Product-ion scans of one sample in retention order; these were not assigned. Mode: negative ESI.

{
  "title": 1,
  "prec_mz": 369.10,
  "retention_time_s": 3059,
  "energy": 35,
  "peakList": [[323.1970,100],[331.1301,5],[333.1652,4],[351.0482,12]]
}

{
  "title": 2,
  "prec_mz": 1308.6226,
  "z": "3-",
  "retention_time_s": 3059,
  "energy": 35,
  "peakList": [[1084.6855,27],[1117.0133,38],[1203.8743,100],[1236.2600,53],[1634.8336,22],[1642.2557,84],[1643.1866,51],[1676.5575,25],[1792.2458,29],[1806.0436,87]]
}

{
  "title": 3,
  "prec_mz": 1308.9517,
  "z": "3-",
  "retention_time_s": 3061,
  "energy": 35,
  "peakList": [[1102.7827,45],[1117.2517,44],[1203.5228,100],[1209.4575,61],[1235.8878,95],[1633.2869,57],[1634.2838,47],[1676.3022,45],[1792.3439,49],[1806.0157,66]]
}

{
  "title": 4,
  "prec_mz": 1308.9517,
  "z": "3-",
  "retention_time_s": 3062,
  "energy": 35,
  "peakList": [[1117.3076,34],[1192.0514,36],[1230.3925,34],[1235.8879,54],[1484.3289,52],[1593.8246,59],[1641.9296,100],[1642.8234,41],[1792.3206,34],[1805.9988,44]]
}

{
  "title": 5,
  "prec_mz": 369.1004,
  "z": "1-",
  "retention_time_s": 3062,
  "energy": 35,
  "peakList": [[284.9345,3],[323.0952,100],[325.1998,4],[331.1541,2],[351.1242,6]]
}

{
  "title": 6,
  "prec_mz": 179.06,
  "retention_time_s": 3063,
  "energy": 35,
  "peakList": [[85.0299,21],[88.9072,57],[106.9173,17],[118.8459,17],[130.8846,35],[135.0613,100],[142.9283,70],[148.8895,21],[151.1289,21],[160.9755,98]]
}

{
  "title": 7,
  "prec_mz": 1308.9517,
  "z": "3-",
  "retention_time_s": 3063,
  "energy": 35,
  "peakList": [[1123.2264,58],[1197.6715,56],[1203.7300,54],[1230.3926,61],[1236.3004,91],[1593.8488,38],[1642.2450,100],[1643.0411,54],[1783.8694,52],[1806.0844,86]]
}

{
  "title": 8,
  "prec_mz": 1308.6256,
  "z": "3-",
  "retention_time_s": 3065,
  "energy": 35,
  "peakList": [[1117.4858,36],[1123.1143,28],[1198.0771,35],[1230.2389,36],[1236.0734,28],[1270.4728,37],[1291.3389,30],[1642.5419,100],[1792.4856,37],[1806.0853,54]]
}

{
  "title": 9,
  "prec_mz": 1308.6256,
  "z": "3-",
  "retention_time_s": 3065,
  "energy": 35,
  "peakList": [[1116.9969,31],[1191.3306,100],[1197.6030,34],[1203.5564,77],[1235.6687,45],[1242.0249,36],[1455.8668,45],[1504.6276,43],[1593.2634,38],[1641.7800,35]]
}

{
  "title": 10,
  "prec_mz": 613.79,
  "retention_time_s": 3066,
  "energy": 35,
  "peakList": [[351.2842,28],[458.5158,49],[509.0333,31],[528.2007,32],[544.9692,50],[567.0201,43],[568.0847,38],[570.2185,86],[595.6036,100],[596.4532,38]]
}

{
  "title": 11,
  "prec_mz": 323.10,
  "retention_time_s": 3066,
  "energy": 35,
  "peakList": [[100.9141,16],[142.8627,27],[161.0377,100],[233.1225,37],[265.1255,19],[266.2710,24],[277.1750,98],[281.2120,17],[287.1277,38],[305.1076,88]]
}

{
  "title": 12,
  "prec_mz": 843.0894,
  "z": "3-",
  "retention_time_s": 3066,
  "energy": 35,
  "peakList": [[722.8444,40],[741.3715,39],[779.3171,59],[806.5600,33],[821.4880,41],[824.6752,100],[825.4014,30],[1526.6433,48],[1978.7020,83],[1992.7303,85]]
}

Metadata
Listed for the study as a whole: food metagenome, blank sample
MS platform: LTQ-FT (Thermo Fisher Scientific)
This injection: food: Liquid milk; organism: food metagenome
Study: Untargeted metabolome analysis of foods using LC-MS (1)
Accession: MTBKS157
